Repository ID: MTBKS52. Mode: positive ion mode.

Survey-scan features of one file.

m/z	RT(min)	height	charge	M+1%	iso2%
245.227	14.10	3.9e1	-	-	-
445.122	14.10	1.7e1	-	-	-
355.280	14.11	6.6e1	-	-	-
182.967	14.11	2.5e1	-	-	-
355.285	14.11	7.5e1	-	-	-
143.961	14.11	5.6e1	-	-	-
243.881	14.11	4.9e1	-	-	-
186.977	14.12	3.1e1	-	-	-
284.906	14.12	2.0e1	-	-	-
113.014	14.13	3.5e1	-	-	-
526.430	14.13	1.6e1	-	-	-
746.547	14.14	1.6e1	-	-	-
223.989	14.15	2.8e1	-	-	-
452.384	14.16	5.5e1	-	-	-
225.041	14.16	2.5e1	-	-	-
374.300	14.17	8.7e1	-	-	-
243.211	14.17	4.7e1	-	-	-
123.116	14.17	2.7e1	-	-	-
332.144	14.18	4.6e1	-	-	-
109.101	14.18	3.7e1	-	-	-
223.166	14.18	3.1e1	-	-	-
112.517	14.18	2.8e1	-	-	-
602.431	14.18	1.9e1	-	-	-
137.135	14.18	1.6e1	-	-	-
610.364	14.19	8.4e1	-	-	-
281.240	14.19	5.6e1	-	-	-
235.168	14.19	3.5e1	-	-	-
309.095	14.19	3.5e1	-	-	-
101.071	14.19	2.7e1	-	-	-
140.999	14.20	2.3e1	-	-	-
1047.591	14.22	7.6e1	1	58	-
807.368	14.23	4.2e1	-	-	-
269.082	14.23	2.6e1	-	-	-
273.081	14.24	7.9e1	-	-	-
736.433	14.24	7.7e1	-	-	-
707.388	14.24	7.5e1	1	35	-
764.368	14.24	6.3e1	1	77	-
1445.904	14.24	5.3e1	-	-	-
807.382	14.24	5.0e1	-	-	-
831.281	14.24	4.8e1	-	-	-
726.391	14.24	3.8e1	1	66	-
735.901	14.24	3.1e1	-	-	-
1145.673	14.24	2.9e1	-	-	-
760.365	14.24	2.7e1	-	-	-
140.994	14.24	2.3e1	-	-	-
273.077	14.25	6.7e1	-	-	-
513.386	14.25	6.6e1	-	-	-
867.295	14.25	6.0e1	-	-	-
1097.127	14.25	5.9e1	-	-	-
627.339	14.25	5.5e1	-	-	-
750.421	14.25	4.8e1	-	-	-
1451.837	14.25	4.8e1	-	-	-
1450.372	14.25	4.7e1	2	125	-
425.288	14.25	4.7e1	-	-	-
383.193	14.25	4.2e1	-	-	-
691.401	14.25	4.1e1	-	-	-
650.389	14.25	3.8e1	-	-	-
651.412	14.25	3.1e1	-	-	-
668.398	14.25	3.0e1	-	-	-
767.859	14.25	2.1e1	-	-	-
1579.754	14.25	2.1e1	-	-	-
667.383	14.26	8.4e1	-	-	-
1438.921	14.26	3.7e1	1	103	-
690.447	14.26	3.0e1	-	-	-
1578.773	14.26	2.7e1	-	-	-
870.312	14.26	2.1e1	-	-	-
1122.572	14.26	1.8e1	1	94	-
806.379	14.27	7.4e1	-	-	-
769.379	14.27	6.0e1	-	-	-
1438.940	14.27	4.1e1	1	95	-
816.366	14.27	3.7e1	-	-	-
1478.853	14.27	3.2e1	-	-	-
182.963	14.27	3.2e1	-	-	-
651.399	14.27	3.0e1	-	-	-
115.965	14.27	2.4e1	-	-	-
726.887	14.27	1.9e1	-	-	-
812.530	14.27	3.9e1	-	-	-
770.362	14.27	2.0e1	-	-	-
710.410	14.27	1.6e1	-	-	-
649.388	14.28	5.2e1	-	-	-
731.478	14.28	4.8e1	-	-	-
701.358	14.28	2.2e1	-	-	-
540.441	14.28	1.6e1	-	-	-
869.288	14.29	4.3e1	-	-	-
279.232	14.29	4.3e1	-	-	-
487.343	14.29	3.7e1	-	-	-
1097.647	14.29	3.0e1	-	-	-
526.420	14.29	2.1e1	-	-	-
254.086	14.30	3.5e1	-	-	-
1421.902	14.30	3.0e1	1	80	-
435.271	14.30	2.7e1	-	-	-
269.175	14.31	4.3e1	-	-	-
1250.654	14.31	2.9e1	1	90	-
507.168	14.31	2.4e1	-	-	-
383.678	14.31	2.0e1	-	-	-
805.364	14.31	2.0e1	-	-	-
561.329	14.32	5.3e1	2	77	-
562.330	14.32	4.9e1	-	-	-
245.225	14.32	4.8e1	-	-	-
867.307	14.32	3.9e1	-	-	-
338.278	14.32	3.4e1	-	-	-
347.236	14.32	2.0e1	-	-	-
355.284	14.33	8.1e1	-	-	-
573.388	14.33	7.9e1	1	49	-
625.814	14.33	4.1e1	2	110	-
141.985	14.33	3.3e1	-	-	-
167.105	14.33	2.9e1	-	-	-
632.396	14.33	2.6e1	-	-	-
318.213	14.33	2.1e1	-	-	-
565.396	14.33	8.2e1	1	48	-
597.390	14.33	6.5e1	-	-	-
673.405	14.34	6.0e1	-	-	-
625.320	14.34	5.7e1	-	-	-
233.155	14.34	3.0e1	-	-	-
660.456	14.34	2.1e1	-	-	-
142.993	14.34	2.0e1	-	-	-
181.119	14.35	2.7e1	-	-	-
395.250	14.35	1.7e1	-	-	-
182.187	14.36	1.7e1	-	-	-
417.235	14.38	3.7e1	-	-	-
290.606	14.38	2.5e1	-	-	-
145.954	14.38	2.5e1	-	-	-
620.599	14.38	1.8e1	-	-	-
466.405	14.38	3.1e1	-	-	-
143.960	14.39	5.7e1	-	-	-
506.250	14.39	3.4e1	-	-	-
443.324	14.39	2.6e1	-	-	-
158.965	14.39	1.6e1	-	-	-
141.980	14.40	4.5e1	-	-	-
543.189	14.40	1.6e1	-	-	-
685.116	14.41	2.3e1	-	-	-
511.220	14.41	2.3e1	-	-	-
245.890	14.41	2.1e1	-	-	-
452.381	14.41	1.7e1	-	-	-
142.987	14.41	1.5e1	-	-	-
422.379	14.42	3.3e1	-	-	-
1021.443	14.42	2.7e1	-	-	-
100.010	14.42	1.6e1	-	-	-
537.186	14.43	2.9e1	-	-	-
140.995	14.44	5.2e1	-	-	-
101.074	14.44	2.6e1	-	-	-
641.104	14.44	2.1e1	-	-	-
617.415	14.45	3.4e1	-	-	-
449.255	14.46	4.3e1	-	-	-
634.422	14.46	1.6e1	-	-	-
184.985	14.47	6.8e1	-	-	-
378.350	14.47	2.6e1	-	-	-
245.879	14.47	1.7e1	-	-	-
506.258	14.48	5.3e1	-	-	-
140.998	14.48	3.6e1	-	-	-
578.181	14.49	2.5e1	-	-	-
539.687	14.49	1.7e1	-	-	-
113.015	14.49	3.0e1	-	-	-
947.512	14.50	3.5e1	-	-	-
186.981	14.50	3.0e1	-	-	-
484.275	14.51	3.3e1	-	-	-
352.321	14.52	8.5e1	1	23	-
578.193	14.52	3.0e1	-	-	-
165.988	14.52	1.8e1	-	-	-
367.189	14.53	3.7e1	-	-	-
223.990	14.53	2.3e1	-	-	-
542.186	14.54	4.4e1	-	-	-
528.315	14.55	4.1e1	-	-	-
502.214	14.56	5.4e1	-	-	-
613.215	14.56	2.4e1	-	-	-
781.310	14.56	2.0e1	-	-	-
312.260	14.57	7.5e1	-	-	-
270.595	14.57	6.3e1	-	-	-
578.181	14.57	3.1e1	-	-	-
599.391	14.57	2.6e1	-	-	-
763.462	14.57	2.0e1	-	-	-
466.427	14.57	1.9e1	-	-	-
780.798	14.57	1.8e1	-	-	-
511.223	14.58	7.7e1	2	46	-
290.611	14.58	6.4e1	-	-	-
512.218	14.58	3.8e1	1	42	-
948.519	14.58	3.1e1	-	-	-
780.309	14.58	2.0e1	-	-	-
502.219	14.59	5.8e1	2	61	-
528.330	14.59	5.3e1	-	-	-
639.113	14.59	4.5e1	-	-	-
140.991	14.59	3.4e1	-	-	-
917.494	14.59	2.2e1	-	-	-
272.092	14.59	2.1e1	-	-	-
284.911	14.59	1.6e1	-	-	-
290.607	14.60	6.0e1	-	-	-
988.505	14.60	3.8e1	-	-	-
503.210	14.60	3.4e1	-	-	-
1023.454	14.60	6.1e1	-	-	-
433.231	14.60	3.7e1	-	-	-
1024.441	14.60	3.3e1	-	-	-
687.116	14.60	2.5e1	-	-	-
968.510	14.60	2.2e1	-	-	-
763.439	14.60	2.0e1	-	-	-
1022.443	14.61	5.2e1	-	-	-
417.240	14.61	2.3e1	-	-	-
537.184	14.62	3.8e1	-	-	-
291.607	14.62	3.5e1	-	-	-
987.502	14.63	7.5e1	-	-	-
512.228	14.63	3.7e1	2	60	-
